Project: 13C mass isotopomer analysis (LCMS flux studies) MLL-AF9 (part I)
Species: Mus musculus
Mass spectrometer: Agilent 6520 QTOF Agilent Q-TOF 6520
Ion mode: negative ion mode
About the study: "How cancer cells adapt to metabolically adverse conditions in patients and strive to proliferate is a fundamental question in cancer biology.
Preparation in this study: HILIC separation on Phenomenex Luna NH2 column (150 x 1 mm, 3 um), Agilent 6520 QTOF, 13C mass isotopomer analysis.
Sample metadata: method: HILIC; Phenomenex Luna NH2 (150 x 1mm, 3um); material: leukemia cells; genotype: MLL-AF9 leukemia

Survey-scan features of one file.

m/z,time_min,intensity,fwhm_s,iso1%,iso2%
504.273,2.62,6.9e3,7,27,-
865.503,2.64,2.2e5,7,55,22
248.972,2.64,3.9e4,43,-,-
684.436,2.65,8.0e3,17,43,-
465.303,2.67,6.5e4,7,34,11
279.161,2.67,1.1e4,5,-,-
841.502,2.70,3.6e4,10,53,-
339.199,2.70,2.7e4,8,22,8
265.147,2.72,4.9e4,8,13,6
429.079,2.72,2.5e4,7,30,10
325.183,2.75,4.9e4,9,21,7
791.486,2.75,3.4e4,10,52,-
524.276,2.77,1.5e4,8,30,-
817.502,2.79,1.5e5,10,52,-
500.276,2.79,8.2e4,9,29,11
843.515,2.79,1.5e4,15,52,-
569.252,2.79,7.1e3,9,31,13
488.313,2.80,2.0e4,9,29,-
302.065,2.80,6.9e3,33,-,-
406.262,2.80,6.6e3,8,-,-
311.167,2.82,5.7e4,8,20,8
460.282,2.82,3.6e4,8,25,-
555.237,2.82,1.2e4,7,33,10
504.307,2.82,6.9e3,10,31,-
279.038,2.84,2.2e5,29,11,35
462.297,2.84,1.4e5,9,26,-
243.061,2.84,8.5e4,29,12,3
476.277,2.84,6.2e4,9,24,-
767.486,2.84,6.7e3,12,-,-
390.268,2.84,6.5e3,8,-,-
478.292,2.85,1.0e5,10,25,-
494.243,2.85,9.9e3,11,27,40
436.282,2.87,4.9e5,9,22,-
297.152,2.87,2.0e4,9,22,7
873.574,2.87,1.0e4,8,51,21
943.615,2.87,7.1e3,8,55,-
915.585,2.87,6.6e3,9,48,-
869.532,2.89,1.6e4,12,53,19
196.037,2.89,9.4e3,13,-,-
901.607,2.89,7.7e3,12,52,-
717.473,2.89,7.5e3,13,48,-
917.601,2.90,2.6e4,9,51,22
889.570,2.90,9.0e3,8,49,25
901.601,2.90,8.1e3,11,49,28
452.278,2.92,2.3e5,11,23,4
743.486,2.92,2.0e4,11,43,13
933.595,2.92,1.3e4,9,53,19
282.038,2.92,8.8e3,29,24,-
717.468,2.92,8.5e3,12,43,-
604.460,2.92,6.3e3,11,45,19
480.309,2.94,6.6e5,12,24,5
464.314,2.94,2.3e5,13,25,-
961.626,2.94,1.8e4,10,52,18
945.631,2.94,1.3e4,10,50,29
769.502,2.95,6.5e4,12,48,-
538.268,2.95,1.3e4,15,31,43
793.502,2.97,6.9e4,18,50,-
819.519,3.00,1.7e5,14,50,16
438.296,3.00,6.6e4,13,24,4
209.084,3.02,1.4e4,9,11,8
355.285,3.02,7.0e3,8,29,41
466.327,3.05,4.4e4,12,27,6
327.233,3.07,2.6e4,11,27,-
845.534,3.07,9.7e3,17,59,25
329.256,3.09,1.4e4,12,24,-
331.263,3.09,1.1e4,11,22,-
370.277,3.10,1.1e4,11,-,-
406.254,3.10,7.3e3,11,-,-
795.517,3.14,3.3e4,25,49,-
325.276,3.14,1.1e4,12,19,-
492.344,3.14,1.0e4,20,40,-
307.263,3.15,4.5e4,12,23,-
305.246,3.15,1.6e4,12,22,-
303.232,3.17,1.1e5,12,22,-
299.258,3.17,2.2e4,13,22,-
309.278,3.17,1.4e4,13,24,-
407.351,3.17,8.3e3,14,31,-
339.208,3.17,6.5e3,12,27,-
399.309,3.19,3.0e4,13,28,-
397.296,3.19,9.3e3,15,-,-
207.137,3.19,8.0e3,12,16,-
363.325,3.20,2.6e4,12,28,-
719.485,3.20,1.5e4,20,-,-
364.328,3.20,6.9e3,13,-,-
512.333,3.20,6.5e3,13,34,-
281.247,3.22,3.0e5,12,19,-
373.295,3.22,2.0e5,15,22,4
409.270,3.22,8.6e3,16,30,40
283.264,3.24,8.7e5,13,19,2
401.323,3.24,1.9e4,23,26,-
379.251,3.24,8.1e3,14,32,18
319.237,3.24,7.4e3,12,-,-
279.232,3.25,1.9e5,13,20,-
269.247,3.25,1.5e4,12,19,-
745.501,3.29,5.2e4,21,45,-
311.294,3.29,1.3e4,14,24,-
351.219,3.29,7.3e3,15,27,-
255.232,3.30,8.1e5,14,17,2
771.517,3.32,1.0e5,20,45,-
253.216,3.34,4.5e4,14,19,-
